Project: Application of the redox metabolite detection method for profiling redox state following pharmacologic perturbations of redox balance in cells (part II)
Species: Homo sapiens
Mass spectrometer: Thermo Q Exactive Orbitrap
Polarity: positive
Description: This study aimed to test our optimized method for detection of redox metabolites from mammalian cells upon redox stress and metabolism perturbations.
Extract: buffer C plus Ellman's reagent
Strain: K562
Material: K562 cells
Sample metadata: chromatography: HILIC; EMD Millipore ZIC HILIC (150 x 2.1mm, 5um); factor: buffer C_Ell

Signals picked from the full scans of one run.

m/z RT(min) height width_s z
74.094 0.12 6.6e5 15 -
367.295 0.12 4.8e4 18 -
383.217 0.22 6.3e4 68 -
253.179 0.27 5.2e4 74 -
114.091 0.29 6.9e5 9 -
119.085 0.32 1.3e5 83 -
230.916 0.32 4.5e4 53 -
322.294 0.34 4.6e4 32 -
114.091 0.39 6.7e5 24 -
314.146 0.39 4.6e4 12 -
74.114 0.44 1.8e5 26 -
429.320 0.44 4.8e4 47 -
235.180 0.44 4.5e4 40 -
177.045 0.47 4.6e4 27 -
146.980 0.52 1.7e5 91 -
75.103 0.52 1.1e5 42 -
74.103 0.54 9.3e4 21 -
172.181 0.54 4.4e4 29 -
172.133 0.54 4.4e4 82 -
169.122 0.57 5.1e4 85 -
546.399 0.57 4.9e4 63 -
236.073 0.57 4.5e4 43 -
274.910 0.59 1.6e5 45 -
74.105 0.59 9.5e4 11 -
211.169 0.59 4.9e4 42 -
107.070 0.62 4.5e4 17 -
206.067 0.67 4.5e4 48 -
124.039 0.67 4.5e4 34 -
621.438 0.67 4.5e4 30 -
760.581 0.69 5.1e4 23 -
74.104 0.72 7.6e4 17 -
287.221 0.74 4.9e4 42 -
708.485 0.74 4.5e4 34 -
138.102 0.77 4.4e5 89 -
144.982 0.77 3.8e5 89 -
149.013 0.77 6.1e4 51 -
197.153 0.77 4.5e4 38 -
74.104 0.87 5.6e4 14 -
319.054 0.87 5.2e4 23 -
107.967 0.89 5.1e4 24 -
378.357 0.89 4.5e4 14 -
269.866 0.94 5.4e4 23 -
473.377 0.94 4.4e4 11 -
114.091 0.97 5.5e5 42 -
180.102 0.99 4.9e4 24 -
174.992 0.99 4.5e4 52 -
162.907 1.03 1.7e5 42 -
200.863 1.03 9.0e4 43 -
240.084 1.03 4.9e4 43 -
194.140 1.03 4.9e4 44 -
324.806 1.03 4.8e4 10 -
247.884 1.03 4.7e4 21 -
184.889 1.06 2.3e5 48 -
74.094 1.10 3.2e5 11 -
224.881 1.10 1.4e5 42 -
240.855 1.10 6.2e4 46 -
589.504 1.10 4.5e4 17 -
577.413 1.14 4.9e4 63 -
184.920 1.17 4.9e4 26 -
98.984 1.25 5.0e4 28 -
362.023 1.25 4.5e4 17 -
74.093 1.28 1.8e5 11 -
290.853 1.28 6.9e4 49 -
290.884 1.28 6.8e4 28 -
174.128 1.28 6.4e4 17 -
211.169 1.28 5.2e4 17 -
397.165 1.28 4.7e4 11 -
125.036 1.32 5.5e4 28 -
220.133 1.35 4.7e4 20 -
330.845 1.35 4.6e4 24 -
237.196 1.39 6.3e5 49 1
169.170 1.39 5.0e4 17 -
459.361 1.39 4.8e4 11 -
328.232 1.39 4.6e4 9 -
737.545 1.39 4.6e4 9 -
198.112 1.39 4.5e4 11 -
274.910 1.43 1.1e5 28 -
74.010 1.43 4.8e4 9 -
194.140 1.43 4.7e4 13 -
154.086 1.50 5.1e4 13 -
836.543 1.61 8.9e5 9 -
603.533 1.61 8.5e5 15 -
882.599 1.64 9.0e5 11 1
858.596 1.64 8.9e5 11 -
726.538 1.64 6.9e5 19 -
742.535 1.64 6.6e5 17 1
738.504 1.64 6.4e5 9 1
538.519 1.64 6.3e5 11 -
89.617 1.64 6.1e5 13 -
92.732 1.64 5.4e5 13 -
89.953 1.64 5.2e5 15 -
852.552 1.64 3.9e5 9 -
536.503 1.64 3.8e5 9 -
520.508 1.64 3.5e5 9 -
84.395 1.68 9.2e5 15 -
86.951 1.68 8.5e5 11 -
87.175 1.68 7.6e5 13 -
674.510 1.68 7.5e5 19 -
692.520 1.68 7.4e5 17 -
125.000 1.68 7.4e5 19 -
89.618 1.68 7.1e5 13 -
89.840 1.68 6.6e5 15 -
87.174 1.68 6.5e5 13 -
82.954 1.68 5.6e5 21 -
86.950 1.68 5.6e5 15 -
828.550 1.68 5.5e5 11 -
800.650 1.68 5.0e5 19 -
401.340 1.68 5.0e5 13 -
364.341 1.68 4.9e5 13 -
754.569 1.68 4.6e5 11 -
90.066 1.68 4.3e5 13 -
87.734 1.68 4.2e5 21 -
79.841 1.68 4.2e5 19 -
78.278 1.68 4.0e5 13 -
78.614 1.68 4.0e5 17 -
89.728 1.68 4.0e5 11 -
82.731 1.68 3.9e5 21 -
87.062 1.68 3.9e5 13 -
81.170 1.68 3.9e5 15 -
86.727 1.68 3.8e5 11 -
81.616 1.68 3.8e5 17 -
92.843 1.68 3.5e5 11 -
89.730 1.68 3.4e5 11 -
82.950 1.68 3.3e5 15 -
81.169 1.68 3.2e5 15 -
88.065 1.68 3.1e5 9 -
86.726 1.68 2.7e5 11 -
85.842 1.68 2.7e5 9 -
82.842 1.68 2.2e5 11 -
85.841 1.68 1.9e5 9 -
90.290 1.68 1.7e5 11 -
689.557 1.72 1.0e6 23 -
798.597 1.72 9.8e5 19 1
78.503 1.72 9.3e5 15 -
84.730 1.72 9.0e5 19 -
87.623 1.72 8.6e5 19 -
796.581 1.72 8.5e5 13 -
730.571 1.72 8.0e5 23 -
761.513 1.72 7.8e5 11 -
78.502 1.72 7.4e5 17 -
795.569 1.72 5.8e5 21 -
700.525 1.72 5.5e5 23 -
87.621 1.72 4.9e5 17 -
820.581 1.72 4.9e5 9 -
190.145 1.72 4.7e5 19 -
78.615 1.72 4.3e5 17 -
90.514 1.72 4.0e5 13 -
79.840 1.72 3.2e5 19 -
78.286 1.72 3.2e5 19 -
90.176 1.72 2.7e5 9 -
82.843 1.72 2.3e5 9 -
664.526 1.75 9.6e5 19 1
82.955 1.75 8.0e5 17 -
78.174 1.75 7.7e5 25 -
728.556 1.75 7.2e5 36 -
326.305 1.75 6.2e5 11 -
700.569 1.75 6.1e5 17 -
78.173 1.75 6.0e5 25 -
798.633 1.75 5.4e5 17 -
87.735 1.75 4.0e5 17 -
740.554 1.75 3.7e5 11 -
77.949 1.75 2.9e5 8 -
78.285 1.75 2.7e5 30 -
77.950 1.75 2.6e5 8 -
287.148 1.79 5.7e5 13 -
277.199 1.79 3.3e5 11 -
456.052 1.82 7.4e5 13 -
502.040 1.82 6.9e5 11 -
570.354 1.82 6.7e5 13 -
568.338 1.82 6.7e5 15 -
817.644 1.82 6.7e5 36 -
676.545 1.82 6.4e5 17 -
466.328 1.82 6.2e5 13 -
360.179 1.82 6.2e5 11 -
459.993 1.82 6.1e5 8 -
722.595 1.82 5.3e5 13 -
510.355 1.82 4.9e5 8 -
406.999 1.82 4.2e5 8 -
776.607 1.82 4.0e5 15 -
358.367 1.82 2.5e5 13 -
374.062 1.82 2.2e5 8 -
480.344 1.86 9.1e5 15 1
316.320 1.86 7.7e5 17 -
585.270 1.86 7.6e5 11 -
345.274 1.86 6.6e5 8 -
454.292 1.86 6.5e5 17 -
749.616 1.86 6.3e5 19 -
550.386 1.86 5.7e5 17 -
753.559 1.86 4.1e5 17 -
356.351 1.86 3.8e5 19 -
382.295 1.86 3.5e5 8 -
482.360 1.89 1.0e6 21 -
163.075 1.89 8.0e5 13 -
480.308 1.89 7.8e5 17 -
209.153 1.89 6.1e5 11 -
330.336 1.89 5.9e5 23 -
508.375 1.89 5.6e5 19 -
706.586 1.89 5.5e5 23 -
158.154 1.89 3.2e5 8 -
508.339 1.89 2.9e5 11 -
438.297 1.93 7.8e5 17 -
228.195 1.93 6.9e5 28 -
544.339 1.93 5.6e5 17 -
191.164 1.93 4.7e5 8 -
302.305 1.93 4.3e5 8 -
483.326 1.93 2.6e5 13 -
308.206 1.93 1.5e5 6 -
251.185 1.96 5.8e5 8 -
220.133 1.96 5.5e5 8 -
163.133 1.96 4.1e5 11 -
468.308 2.00 8.6e5 19 -
142.032 2.00 8.2e5 11 -
91.052 2.00 7.9e5 11 -
702.538 2.00 7.9e5 41 -
371.326 2.00 6.3e5 15 -
494.141 2.00 6.3e5 9 -
438.169 2.00 6.2e5 11 -
116.033 2.00 5.3e5 8 -
211.096 2.00 4.6e5 8 -
115.040 2.00 4.4e5 9 -
83.775 2.00 4.3e5 8 -
95.040 2.00 4.0e5 11 -
483.363 2.00 3.8e5 13 -
82.955 2.00 3.3e5 15 -
378.987 2.00 2.1e5 8 -
532.084 2.03 6.5e5 11 -
520.336 2.03 6.2e5 19 -
669.203 2.03 6.2e5 17 -
476.306 2.03 6.1e5 11 -
274.273 2.03 6.1e5 13 -
801.617 2.03 4.0e5 15 -
241.169 2.03 3.8e5 13 -
749.618 2.03 3.3e5 21 -
226.180 2.07 9.6e5 11 -
450.320 2.07 5.0e5 15 -
414.299 2.07 3.7e5 13 -
120.081 2.07 3.6e5 13 -
466.328 2.07 3.3e5 9 -
308.169 2.07 3.3e5 9 -
88.076 2.07 3.2e5 41 -
764.520 2.07 2.3e5 11 -
814.685 2.11 1.0e6 60 -
432.310 2.11 6.1e5 13 1
244.190 2.11 5.9e5 9 -
138.102 2.11 4.4e5 60 -
495.378 2.11 4.3e5 11 -
843.662 2.11 3.8e5 11 -
757.555 2.11 3.6e5 17 -
740.520 2.11 2.9e5 17 -
767.538 2.11 2.8e5 30 -
802.626 2.11 1.8e5 11 -
190.145 2.11 1.7e5 24 -
87.623 2.14 4.1e5 9 -
797.621 2.14 3.2e5 24 1
798.598 2.14 2.9e5 17 -
722.596 2.14 2.5e5 22 -
795.570 2.14 2.5e5 11 1
141.138 2.14 2.3e5 17 -
821.622 2.14 2.2e5 17 -
786.673 2.14 2.2e5 19 -
726.538 2.14 2.1e5 13 -
81.618 2.14 1.8e5 21 -
830.565 2.14 1.6e5 17 -
283.174 2.18 1.0e6 6 -
516.008 2.18 4.4e5 9 -
315.263 2.18 4.3e5 9 -
249.184 2.18 3.8e5 62 -
219.112 2.18 3.5e5 9 -
184.181 2.18 3.4e5 54 -
331.001 2.18 3.1e5 39 -
356.279 2.18 2.9e5 43 -
619.162 2.18 2.9e5 15 -
172.133 2.18 2.4e5 11 -
122.096 2.18 2.3e5 45 -
841.648 2.18 2.3e5 22 -
154.044 2.18 1.7e5 32 -
251.000 2.18 1.5e5 32 -
577.518 2.18 1.1e5 15 -
222.031 2.21 6.3e5 9 -
246.155 2.21 4.3e5 9 -
202.086 2.21 3.9e5 11 -
536.165 2.21 2.6e5 37 -
396.158 2.21 2.2e5 9 -
83.060 2.21 1.8e5 32 -
146.980 2.21 1.5e5 32 -
158.096 2.21 1.3e5 17 -
420.318 2.21 1.3e5 13 -
741.525 2.21 9.9e4 11 -
284.196 2.25 9.6e5 37 1
196.097 2.25 5.1e5 11 -
601.267 2.25 4.9e5 9 -
550.161 2.25 4.8e5 6 -
374.170 2.25 2.2e5 11 -
776.551 2.25 1.2e5 11 -
799.602 2.25 9.9e4 15 -
184.060 2.28 9.5e5 13 -
454.109 2.28 5.6e5 13 1
262.128 2.28 3.7e5 9 -
213.098 2.28 3.6e5 35 -
227.175 2.28 1.6e5 26 -
274.201 2.28 1.4e5 9 -
729.559 2.28 1.4e5 19 -
308.206 2.28 1.4e5 6 -
72.081 2.28 1.4e5 30 -
786.657 2.32 3.6e5 19 -
194.085 2.32 2.3e5 22 -
409.183 2.32 2.1e5 35 -
347.214 2.32 1.8e5 13 -
171.138 2.32 1.8e5 32 -
272.112 2.32 1.3e5 9 -
183.078 2.32 1.2e5 24 -
132.102 2.32 1.1e5 26 -
133.086 2.36 2.0e5 11 -
802.627 2.36 1.1e5 17 -
664.460 2.36 1.0e5 19 -
212.149 2.39 6.6e5 15 -
177.112 2.39 3.6e5 15 -
360.362 2.39 3.2e5 35 -
239.066 2.39 1.9e5 17 -
161.096 2.39 1.7e5 26 -
82.955 2.39 1.7e5 9 -
296.135 2.39 1.6e5 13 -
145.170 2.39 1.6e5 26 -
339.344 2.39 1.4e5 22 -
143.154 2.39 1.4e5 22 -
844.672 2.39 1.2e5 17 -
186.196 2.39 9.1e4 13 -
513.356 2.39 8.8e4 17 -
205.086 2.39 8.8e4 13 -
753.559 2.39 8.6e4 9 -
82.731 2.39 8.3e4 9 -
761.677 2.39 7.5e4 13 -
89.841 2.39 5.7e4 9 -
282.122 2.43 5.0e5 22 -
152.047 2.43 5.0e5 39 -
798.538 2.43 3.1e5 39 1
267.144 2.43 2.7e5 15 -
214.091 2.43 2.5e5 26 -
788.672 2.43 1.9e5 11 -
369.351 2.43 1.0e5 15 -
764.556 2.43 9.8e4 9 -
537.166 2.43 9.3e4 15 -
328.011 2.43 7.9e4 9 -
127.039 2.46 7.8e5 11 -
339.263 2.46 7.6e5 37 -
202.180 2.46 6.8e5 41 -
308.069 2.46 3.2e5 19 -
158.117 2.46 1.6e5 28 -
432.106 2.46 1.6e5 13 -
214.107 2.46 1.5e5 13 -
158.165 2.46 1.2e5 22 -
476.394 2.46 1.2e5 9 -
178.086 2.46 1.2e5 15 -
576.409 2.46 1.1e5 11 -
824.555 2.46 1.1e5 11 -
529.356 2.46 9.9e4 13 -
338.341 2.50 6.3e5 45 -
197.081 2.50 5.2e5 11 -
277.198 2.50 3.5e5 43 -
144.982 2.50 3.3e5 41 -
448.363 2.50 2.5e5 37 -
431.383 2.50 2.3e5 37 -
167.081 2.50 2.1e5 11 -
144.138 2.50 1.9e5 32 -
169.133 2.50 1.8e5 22 -
129.138 2.50 1.7e5 17 -
204.123 2.50 1.5e5 19 -
760.675 2.50 1.5e5 9 -
219.174 2.50 1.5e5 22 -
372.065 2.50 1.4e5 22 -
560.469 2.50 1.2e5 19 -
199.169 2.50 1.1e5 17 -
136.021 2.50 1.1e5 15 -
330.008 2.50 9.9e4 13 -
312.227 2.50 8.8e4 9 -
147.092 2.50 8.3e4 11 -
332.330 2.54 6.0e5 84 1
125.107 2.54 3.3e5 13 -
104.070 2.54 2.4e5 35 -
181.026 2.54 2.2e5 11 -
123.091 2.54 2.0e5 22 -
190.107 2.54 1.8e5 26 -
163.133 2.54 1.7e5 26 -
82.955 2.54 1.5e5 11 -
358.233 2.54 1.4e5 19 -
440.267 2.54 1.3e5 22 -
313.175 2.54 1.1e5 17 -
399.249 2.54 1.0e5 11 -
100.112 2.54 9.2e4 19 -
415.211 2.54 7.1e4 9 -
170.096 2.57 4.3e5 54 -
172.115 2.57 3.1e5 35 -
431.036 2.57 3.1e5 24 -
198.127 2.57 1.4e5 15 -
488.357 2.57 1.3e5 19 -
444.331 2.57 7.9e4 11 -
260.185 2.61 3.4e5 13 -
125.071 2.61 3.3e5 13 -
372.096 2.61 3.1e5 11 -
425.137 2.61 2.1e5 11 -
